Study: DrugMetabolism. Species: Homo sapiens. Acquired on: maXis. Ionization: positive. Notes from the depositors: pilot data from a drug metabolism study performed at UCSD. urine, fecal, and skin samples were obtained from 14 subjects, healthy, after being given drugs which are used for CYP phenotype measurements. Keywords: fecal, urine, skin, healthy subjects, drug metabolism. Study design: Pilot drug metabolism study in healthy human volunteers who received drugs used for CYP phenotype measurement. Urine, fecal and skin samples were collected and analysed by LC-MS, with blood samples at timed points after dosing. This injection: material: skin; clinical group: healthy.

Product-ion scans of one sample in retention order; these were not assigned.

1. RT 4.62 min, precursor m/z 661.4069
133.083 (100), 658.914 (94), 177.111 (79), 659.416 (68), 221.137 (53), 291.232 (49), 89.055 (48), 658.389 (42), 199.123 (35), 155.098 (32), 243.150 (27), 365.137 (23), 247.207 (23), 265.166 (21)

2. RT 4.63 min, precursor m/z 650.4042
133.083 (100), 177.111 (69), 89.056 (61), 166.090 (48), 291.232 (46), 247.208 (42), 650.402 (42), 254.143 (41), 232.129 (41), 210.115 (39), 144.075 (39), 276.155 (38), 647.370 (35), 188.102 (33)

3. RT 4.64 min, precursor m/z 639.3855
639.382 (100), 636.905 (8), 177.111 (7), 133.084 (6), 637.404 (5), 89.056 (4), 199.125 (3), 636.373 (3), 221.137 (3), 291.233 (3), 243.153 (2), 155.097 (2), 265.163 (2), 628.386 (2)

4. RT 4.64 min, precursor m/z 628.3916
133.083 (100), 89.056 (64), 177.112 (50), 166.088 (39), 291.234 (39), 188.102 (37), 625.356 (37), 144.073 (31), 333.217 (31), 254.143 (30), 451.233 (29), 232.130 (29), 210.116 (28), 628.390 (28)

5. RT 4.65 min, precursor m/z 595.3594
595.357 (100), 133.083 (9), 177.111 (8), 89.056 (5), 221.139 (5), 593.379 (4), 199.123 (4), 592.881 (4), 592.352 (4), 291.231 (3), 155.098 (3), 121.061 (3), 243.152 (2), 165.090 (2)

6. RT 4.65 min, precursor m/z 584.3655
133.083 (100), 89.055 (76), 581.332 (61), 177.110 (51), 291.231 (37), 188.102 (34), 210.116 (32), 85.097 (26), 232.129 (25), 166.088 (24), 144.076 (24), 495.260 (24), 451.228 (21), 247.206 (20)

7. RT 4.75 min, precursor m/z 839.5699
839.570 (100), 837.551 (2), 836.632 (2), 835.618 (1), 363.246 (1), 836.499 (1), 835.504 (1), 133.084 (1)

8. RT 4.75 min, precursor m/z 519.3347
517.372 (100), 519.333 (30)

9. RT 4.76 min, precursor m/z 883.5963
883.596 (100), 880.639 (1), 881.586 (1), 879.647 (1)

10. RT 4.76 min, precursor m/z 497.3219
497.320 (100), 133.084 (17), 177.112 (9), 89.056 (7), 494.312 (6), 495.395 (5), 85.097 (4), 327.201 (4), 494.814 (4), 99.113 (3), 495.338 (2), 102.063 (2), 107.068 (1), 113.130 (1)

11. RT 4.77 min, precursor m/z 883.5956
883.595 (100), 879.644 (2), 880.653 (1)

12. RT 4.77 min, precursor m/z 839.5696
839.569 (100), 837.545 (1), 835.616 (1), 836.628 (1)

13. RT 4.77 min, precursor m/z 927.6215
927.622 (100), 923.671 (2), 924.669 (1), 631.424 (1), 632.427 (1), 629.405 (1), 925.616 (1)

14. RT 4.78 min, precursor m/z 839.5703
839.569 (100), 835.621 (1), 836.621 (1), 837.554 (1)

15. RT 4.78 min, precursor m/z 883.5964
883.595 (100), 879.646 (2), 880.639 (1)

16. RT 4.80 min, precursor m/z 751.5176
751.518 (100), 749.501 (1)

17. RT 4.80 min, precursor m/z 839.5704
839.569 (100), 835.618 (1), 836.626 (1)

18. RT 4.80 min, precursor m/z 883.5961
883.596 (100), 879.641 (1), 880.644 (1)

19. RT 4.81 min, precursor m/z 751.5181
751.518 (100)

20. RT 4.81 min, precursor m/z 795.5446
795.544 (100), 791.594 (1)

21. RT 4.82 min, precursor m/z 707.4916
707.492 (100)

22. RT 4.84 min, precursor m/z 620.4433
620.443 (100), 540.006 (2)

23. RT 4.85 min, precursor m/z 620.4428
620.443 (100), 540.005 (2)

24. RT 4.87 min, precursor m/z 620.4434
620.443 (100), 540.007 (2)

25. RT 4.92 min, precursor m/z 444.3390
444.338 (100), 389.170 (9), 315.096 (4), 259.035 (3), 333.107 (3), 179.067 (2)

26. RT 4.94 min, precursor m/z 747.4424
445.233 (100), 446.237 (27)

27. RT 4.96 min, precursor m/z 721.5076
721.507 (100), 423.254 (2), 719.426 (1), 719.553 (1), 719.463 (1), 327.159 (1), 717.558 (1), 445.238 (1), 718.551 (1)

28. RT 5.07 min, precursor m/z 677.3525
677.352 (100), 337.106 (5), 365.135 (4), 557.406 (3), 338.110 (1), 675.461 (1), 363.249 (1), 675.416 (1), 597.461 (1), 558.412 (1), 366.136 (1), 598.458 (1), 674.436 (1), 673.444 (1)

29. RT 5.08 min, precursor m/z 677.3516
677.351 (100), 337.106 (7), 365.135 (5), 597.463 (2), 557.404 (2), 675.439 (2), 674.532 (1), 133.085 (1), 366.138 (1), 338.108 (1), 325.279 (1), 89.054 (1), 558.404 (1)

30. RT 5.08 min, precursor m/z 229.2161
229.215 (100), 103.070 (18), 89.057 (14), 83.081 (11), 209.188 (11), 109.098 (8), 97.099 (8), 95.079 (7), 85.097 (6), 117.088 (5), 135.112 (5), 212.245 (5), 101.055 (4), 85.057 (4)

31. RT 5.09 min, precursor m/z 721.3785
721.378 (100), 601.428 (3), 719.466 (3), 641.479 (1), 602.426 (1), 407.185 (1), 620.441 (1), 717.522 (1), 718.480 (1), 337.111 (1), 718.956 (1), 718.424 (1), 394.299 (1), 407.285 (1)

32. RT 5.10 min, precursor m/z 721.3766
721.378 (100), 601.425 (5), 719.432 (3), 133.084 (1), 620.438 (1), 641.478 (1), 719.495 (1), 642.489 (1), 718.429 (1), 621.454 (1), 326.273 (1), 414.316 (1), 717.490 (1), 601.472 (1)

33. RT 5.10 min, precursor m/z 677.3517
677.352 (100), 365.138 (11), 337.104 (7), 597.456 (4), 338.112 (2), 557.401 (2), 675.398 (2), 133.084 (2), 366.143 (1), 675.457 (1), 177.111 (1), 184.074 (1), 365.270 (1), 576.410 (1)

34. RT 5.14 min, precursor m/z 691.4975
691.497 (100), 689.471 (4), 687.459 (1), 356.282 (1), 355.280 (1), 633.442 (1), 688.467 (1), 689.933 (1), 321.309 (1), 301.172 (1), 217.123 (1), 365.146 (1), 337.105 (1), 351.129 (1)

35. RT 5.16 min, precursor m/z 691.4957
691.497 (100), 689.465 (4), 688.472 (2), 365.138 (2), 688.418 (2), 337.107 (1), 510.426 (1), 688.564 (1), 673.472 (1), 395.367 (1), 689.557 (1), 154.079 (1), 549.339 (1), 366.139 (1)

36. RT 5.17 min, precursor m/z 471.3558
453.338 (100), 469.331 (21), 383.333 (17), 454.340 (16), 425.345 (9), 426.349 (6), 195.134 (6), 119.084 (5), 201.164 (5), 455.346 (5), 229.155 (5), 423.329 (5), 89.053 (5), 246.147 (4)

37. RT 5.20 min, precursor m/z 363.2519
363.251 (100), 151.091 (4), 133.085 (3), 361.266 (3), 163.081 (3), 147.115 (2), 145.096 (2), 323.255 (2), 361.144 (1), 140.069 (1), 153.100 (1), 207.144 (1), 345.267 (1), 249.188 (1)

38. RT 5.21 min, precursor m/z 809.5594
809.559 (100), 495.258 (3), 805.599 (2), 805.559 (2), 337.104 (2), 805.476 (2), 806.605 (1), 807.566 (1), 483.342 (1), 806.544 (1), 484.350 (1), 805.976 (1), 806.504 (1), 353.266 (1)

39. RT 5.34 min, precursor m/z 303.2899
107.067 (100), 89.056 (45), 85.097 (9), 303.289 (8), 301.182 (8), 111.115 (7), 113.129 (7), 108.068 (5), 128.146 (5), 141.160 (4), 125.069 (4), 155.176 (4), 250.188 (4)

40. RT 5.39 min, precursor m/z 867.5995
867.600 (100), 551.325 (10), 864.620 (5), 863.615 (5), 552.328 (5), 863.575 (4), 865.591 (4), 864.575 (3), 545.347 (2), 864.511 (2), 864.682 (2), 547.352 (1), 337.103 (1), 545.383 (1)

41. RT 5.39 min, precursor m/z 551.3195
551.320 (100), 549.309 (12), 549.383 (4), 477.245 (4), 548.368 (3), 449.255 (1), 548.300 (1), 283.263 (1), 451.264 (1), 493.254 (1), 127.148 (1), 495.246 (1), 478.252 (1), 269.134 (1)

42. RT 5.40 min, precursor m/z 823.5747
823.575 (100), 819.583 (3), 819.543 (3), 497.359 (3), 820.566 (2), 821.546 (2), 820.494 (2), 499.374 (1), 819.470 (1), 498.365 (1), 455.345 (1), 439.318 (1), 495.343 (1), 495.305 (1)

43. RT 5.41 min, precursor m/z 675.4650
675.465 (100), 347.257 (28), 348.260 (20), 673.482 (10), 672.448 (5), 365.134 (4), 337.104 (4), 672.935 (3), 349.262 (3), 673.393 (2), 672.533 (1)

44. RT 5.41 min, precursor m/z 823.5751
823.575 (100), 819.579 (19), 820.575 (8), 497.365 (8), 821.571 (8), 347.258 (7), 502.246 (6), 821.516 (5), 495.332 (4), 337.105 (3), 820.994 (3), 819.483 (3), 456.341 (3), 339.328 (3)

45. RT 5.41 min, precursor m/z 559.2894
559.289 (100), 557.364 (11), 557.406 (7), 347.254 (5), 556.411 (4), 283.174 (3), 479.389 (3), 557.465 (3), 177.114 (2), 542.387 (2), 261.172 (2), 271.167 (2), 441.303 (2), 538.459 (2)

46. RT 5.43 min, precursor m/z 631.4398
631.439 (100), 629.449 (9), 629.406 (6), 628.446 (5), 375.205 (1), 629.207 (1), 177.107 (1), 628.905 (1), 117.089 (1), 629.917 (1), 351.184 (1), 93.068 (1), 335.216 (1), 613.368 (1)

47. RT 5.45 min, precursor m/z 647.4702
647.470 (100), 337.105 (3), 645.450 (1), 644.468 (1)

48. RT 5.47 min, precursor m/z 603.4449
603.445 (100), 603.317 (18)

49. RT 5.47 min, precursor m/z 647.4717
647.469 (100), 337.103 (10), 645.437 (5), 644.457 (2), 527.393 (2), 644.421 (1), 117.087 (1), 338.108 (1), 645.514 (1), 607.405 (1), 644.531 (1), 567.379 (1), 528.406 (1), 309.285 (1)

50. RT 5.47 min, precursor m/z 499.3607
499.361 (100), 497.363 (20), 313.276 (6), 483.378 (4), 496.321 (4), 245.140 (3), 381.270 (3), 497.271 (2), 189.105 (2), 496.355 (2), 227.125 (2), 496.407 (2), 481.349 (1), 177.162 (1)

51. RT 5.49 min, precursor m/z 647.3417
647.341 (100), 337.105 (3), 527.393 (2), 644.466 (2), 645.445 (1), 645.427 (1), 528.400 (1), 249.184 (1), 567.398 (1), 529.398 (1), 338.108 (1)

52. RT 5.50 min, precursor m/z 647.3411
647.341 (100), 527.394 (3), 645.454 (2), 644.480 (1), 528.399 (1), 337.100 (1), 133.084 (1), 177.111 (1)

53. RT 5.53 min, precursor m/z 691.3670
691.366 (100), 571.421 (3), 689.490 (2), 688.510 (2), 687.502 (2), 365.138 (2), 572.416 (1), 611.467 (1), 366.142 (1)

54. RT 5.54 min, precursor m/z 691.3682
691.367 (100), 689.479 (2), 688.501 (2), 687.501 (2), 571.420 (2), 611.475 (1), 688.444 (1), 365.141 (1), 612.475 (1), 572.417 (1), 366.143 (1)

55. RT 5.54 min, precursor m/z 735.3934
735.393 (100), 731.529 (5), 732.528 (4), 615.449 (3), 733.534 (2), 634.457 (2), 733.489 (2), 616.448 (1), 733.427 (1), 393.210 (1), 656.516 (1), 283.108 (1), 655.499 (1), 732.018 (1)

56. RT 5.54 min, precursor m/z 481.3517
481.357 (100), 479.344 (7), 478.339 (5), 479.293 (2), 291.222 (2), 140.070 (1), 183.182 (1), 153.077 (1), 455.323 (1), 152.030 (1), 350.308 (1), 386.366 (1), 283.169 (1), 154.998 (1)

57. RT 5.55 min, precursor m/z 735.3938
735.394 (100), 731.517 (3), 732.527 (3), 615.443 (3), 733.520 (3), 634.458 (1), 616.451 (1), 655.502 (1), 337.111 (1), 635.464 (1), 365.132 (1), 633.466 (1), 177.112 (1), 656.516 (1)

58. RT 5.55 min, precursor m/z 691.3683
691.369 (100), 688.506 (3), 571.420 (3), 687.497 (3), 611.475 (2), 689.492 (2), 572.420 (1), 133.082 (1), 612.480 (1), 285.281 (1), 349.183 (1)

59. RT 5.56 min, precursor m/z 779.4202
779.420 (100), 775.528 (6), 777.544 (4), 776.554 (3), 659.470 (3), 777.490 (2), 679.483 (2), 678.480 (2), 325.199 (1), 699.522 (1), 776.462 (1), 319.188 (1), 661.489 (1), 669.436 (1)

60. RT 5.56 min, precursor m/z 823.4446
823.445 (100), 819.576 (9), 820.565 (8), 821.585 (5), 821.548 (5), 365.137 (4), 722.517 (4), 703.500 (3), 478.349 (3), 723.515 (3), 479.348 (2), 283.259 (2), 481.358 (1), 366.138 (1)

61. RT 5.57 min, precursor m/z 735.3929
735.393 (100), 733.531 (3), 731.492 (3), 732.525 (3), 731.519 (3), 615.450 (2), 656.507 (2), 634.457 (1), 616.447 (1), 655.494 (1), 733.442 (1), 381.293 (1), 571.422 (1), 617.454 (1)

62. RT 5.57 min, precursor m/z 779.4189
779.418 (100), 775.537 (4), 776.530 (4), 659.469 (3), 777.565 (3), 678.481 (3), 777.529 (2), 660.474 (2), 679.499 (1), 699.516 (1), 437.336 (1), 719.468 (1), 677.489 (1), 479.357 (1)

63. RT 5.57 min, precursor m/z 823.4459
823.445 (100), 821.584 (7), 365.135 (6), 819.555 (5), 820.576 (4), 820.543 (4), 722.510 (4), 703.503 (3), 478.347 (2), 155.108 (2), 366.153 (2), 479.356 (2), 721.494 (1), 723.513 (1)

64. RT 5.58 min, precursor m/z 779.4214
779.420 (100), 776.557 (5), 775.516 (4), 777.560 (4), 775.552 (4), 659.469 (4), 776.529 (4), 337.105 (2), 678.483 (2), 699.520 (1), 700.523 (1), 285.279 (1), 679.508 (1), 775.962 (1)

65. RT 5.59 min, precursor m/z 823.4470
823.445 (100), 821.588 (7), 820.541 (7), 819.548 (6), 722.502 (3), 703.494 (3), 513.357 (2), 453.298 (1), 735.403 (1), 287.151 (1), 468.355 (1), 704.498 (1), 337.108 (1), 820.906 (1)

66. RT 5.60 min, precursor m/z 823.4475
823.443 (100), 819.567 (9), 820.553 (6), 821.584 (5), 722.511 (3), 703.504 (2), 723.521 (2), 365.135 (2), 743.537 (1), 482.365 (1), 481.366 (1), 283.264 (1), 467.348 (1), 820.473 (1)

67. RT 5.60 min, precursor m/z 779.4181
779.420 (100), 337.104 (9), 776.525 (9), 775.551 (8), 777.533 (6), 467.354 (2), 659.465 (2), 465.331 (2), 699.526 (2), 678.487 (2), 700.530 (1), 365.141 (1), 506.355 (1), 777.481 (1)

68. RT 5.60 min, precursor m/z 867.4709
867.470 (100), 863.598 (17), 865.618 (16), 864.587 (9), 766.543 (8), 767.542 (4), 863.496 (3), 747.521 (3), 768.542 (2), 465.347 (2), 865.469 (2), 864.662 (2), 339.292 (2), 864.709 (2)

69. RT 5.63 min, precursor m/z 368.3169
366.142 (100), 368.315 (96), 326.309 (41), 245.230 (19), 365.132 (12), 366.305 (12), 280.263 (12), 238.118 (12), 203.180 (10), 93.062 (10), 154.118 (9), 309.279 (9), 315.318 (9), 349.256 (8)

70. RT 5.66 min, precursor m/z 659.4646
657.491 (100), 117.087 (33), 215.147 (30), 186.123 (29), 273.183 (25), 383.207 (22), 639.443 (21), 175.131 (19), 244.164 (18), 213.112 (18), 81.026 (15), 656.448 (14), 401.215 (13), 656.411 (13)

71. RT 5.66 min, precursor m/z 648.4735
337.105 (100), 117.088 (44), 175.131 (40), 233.177 (35), 645.481 (30), 204.151 (27), 645.442 (26), 166.126 (25), 108.082 (25), 137.104 (19), 338.106 (17), 646.434 (15), 115.073 (14), 99.077 (9)

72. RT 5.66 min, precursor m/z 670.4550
670.456 (100), 667.509 (16), 668.517 (10), 667.439 (8), 668.467 (7), 667.783 (5), 365.140 (5), 273.180 (3), 667.961 (3), 401.221 (3), 217.104 (3), 667.373 (3), 590.422 (3), 666.931 (3)

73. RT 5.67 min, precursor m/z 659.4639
657.491 (100), 186.122 (34), 656.468 (27), 215.144 (25), 233.174 (22), 117.086 (21), 244.165 (19), 81.026 (18), 447.296 (17), 115.070 (17), 273.187 (17), 175.132 (16), 157.102 (15), 389.252 (14)

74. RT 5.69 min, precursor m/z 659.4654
657.489 (100), 186.123 (66), 117.089 (32), 185.116 (26), 175.132 (26), 659.457 (26), 273.188 (17), 115.070 (17), 447.297 (13), 656.480 (13), 233.175 (11), 244.162 (10), 215.141 (10), 243.150 (10)

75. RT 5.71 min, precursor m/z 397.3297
397.330 (100), 395.367 (19), 159.114 (4), 201.169 (4), 145.098 (3), 147.112 (2), 86.090 (2), 247.238 (2), 173.137 (2), 380.358 (2), 147.079 (2), 199.073 (2), 215.181 (2), 256.212 (2)

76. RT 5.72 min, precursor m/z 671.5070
669.446 (100), 669.954 (69), 668.474 (23), 668.509 (18), 668.125 (14), 668.442 (13), 651.444 (12), 667.784 (12), 227.128 (11), 143.100 (10), 669.574 (10), 481.359 (9), 669.390 (9), 415.218 (8)

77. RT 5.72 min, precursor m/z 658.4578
655.433 (100), 655.477 (50), 115.073 (44), 185.117 (43), 655.929 (42), 81.025 (31), 186.124 (29), 467.305 (28), 656.436 (28), 656.472 (27), 117.091 (26), 244.165 (22), 215.144 (21), 389.250 (17)

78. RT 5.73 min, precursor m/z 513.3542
297.219 (100), 511.402 (76), 123.038 (24), 339.244 (19), 510.383 (18), 339.219 (16), 298.221 (14), 355.261 (11), 398.288 (10), 453.373 (10), 340.235 (9), 397.267 (9), 189.161 (8), 123.020 (8)

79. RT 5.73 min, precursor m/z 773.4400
459.324 (100), 337.107 (33), 460.327 (33), 771.540 (8), 771.554 (8), 770.546 (8), 769.526 (7), 769.586 (6), 771.451 (6), 461.326 (6), 554.868 (5), 233.171 (5), 311.296 (4), 339.113 (4)

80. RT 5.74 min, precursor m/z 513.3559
511.397 (100), 513.362 (39), 297.218 (24), 123.039 (10), 339.237 (8), 340.234 (8), 447.342 (5), 397.272 (5), 217.120 (5), 510.387 (5), 389.272 (4), 398.276 (4), 181.080 (4), 135.111 (4)

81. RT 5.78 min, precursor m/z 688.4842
685.495 (100), 186.123 (88), 215.143 (66), 175.130 (51), 117.088 (51), 244.163 (45), 686.454 (43), 157.099 (25), 291.210 (21), 505.339 (19), 563.383 (19), 206.142 (19), 686.572 (18), 302.208 (17)

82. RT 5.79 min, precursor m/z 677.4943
365.137 (100), 175.131 (69), 117.087 (47), 108.082 (40), 233.175 (39), 137.104 (38), 337.107 (35), 204.154 (30), 166.126 (24), 262.200 (19), 115.072 (16), 338.106 (16), 675.478 (15), 675.505 (14)

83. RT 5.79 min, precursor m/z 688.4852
686.452 (100), 686.951 (59), 186.122 (44), 117.087 (41), 685.487 (37), 215.145 (27), 389.256 (19), 244.167 (19), 233.172 (17), 273.187 (15), 447.292 (15), 505.333 (14), 506.332 (12), 115.071 (12)

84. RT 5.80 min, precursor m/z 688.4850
686.453 (100), 686.951 (77), 186.122 (25), 685.484 (21), 244.164 (20), 215.145 (17), 447.294 (14), 273.187 (14), 505.336 (13), 175.133 (12), 117.088 (12), 233.173 (9), 157.117 (9), 115.073 (9)

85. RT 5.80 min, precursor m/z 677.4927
365.137 (100), 175.131 (49), 233.175 (48), 337.105 (41), 117.087 (34), 204.152 (32), 137.105 (31), 157.120 (25), 108.082 (23), 675.486 (20), 166.126 (20), 425.312 (16), 675.449 (16), 291.217 (15)

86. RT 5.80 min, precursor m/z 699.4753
699.477 (100), 697.522 (6), 186.125 (4), 697.466 (4), 696.469 (2), 215.145 (2), 101.091 (2), 697.651 (2), 621.438 (1), 696.522 (1), 696.987 (1), 697.411 (1), 194.994 (1), 337.102 (1)

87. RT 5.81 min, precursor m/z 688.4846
686.448 (100), 686.951 (88), 186.122 (47), 215.143 (35), 685.489 (34), 185.114 (29), 175.130 (26), 117.089 (23), 389.253 (21), 244.167 (20), 679.464 (18), 447.296 (18), 621.423 (18), 214.136 (17)

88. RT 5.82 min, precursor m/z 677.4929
365.136 (100), 337.105 (52), 175.133 (40), 117.088 (40), 137.104 (32), 233.174 (31), 115.073 (22), 204.154 (22), 366.138 (18), 108.081 (18), 166.126 (17), 291.216 (14), 262.193 (10), 133.081 (9)

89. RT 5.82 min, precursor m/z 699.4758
699.475 (100), 697.500 (5), 697.562 (4), 244.165 (3), 696.965 (3), 337.103 (3), 696.491 (2), 214.143 (2), 423.367 (2), 175.130 (2), 697.430 (2), 696.563 (2), 696.405 (2), 331.215 (1)

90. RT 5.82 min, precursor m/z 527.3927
527.394 (100), 524.863 (21), 525.414 (21), 524.366 (13), 511.394 (11), 525.361 (10), 525.866 (5), 525.475 (5), 227.128 (4), 465.351 (4), 383.314 (4), 245.137 (4), 239.167 (3), 179.177 (3)

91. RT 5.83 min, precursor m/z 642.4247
642.426 (100), 175.128 (10), 117.089 (8), 639.399 (6), 337.098 (6), 233.175 (5), 325.203 (5), 639.482 (5), 195.144 (4), 101.055 (4), 137.107 (4), 639.614 (4), 639.525 (4), 640.435 (3)
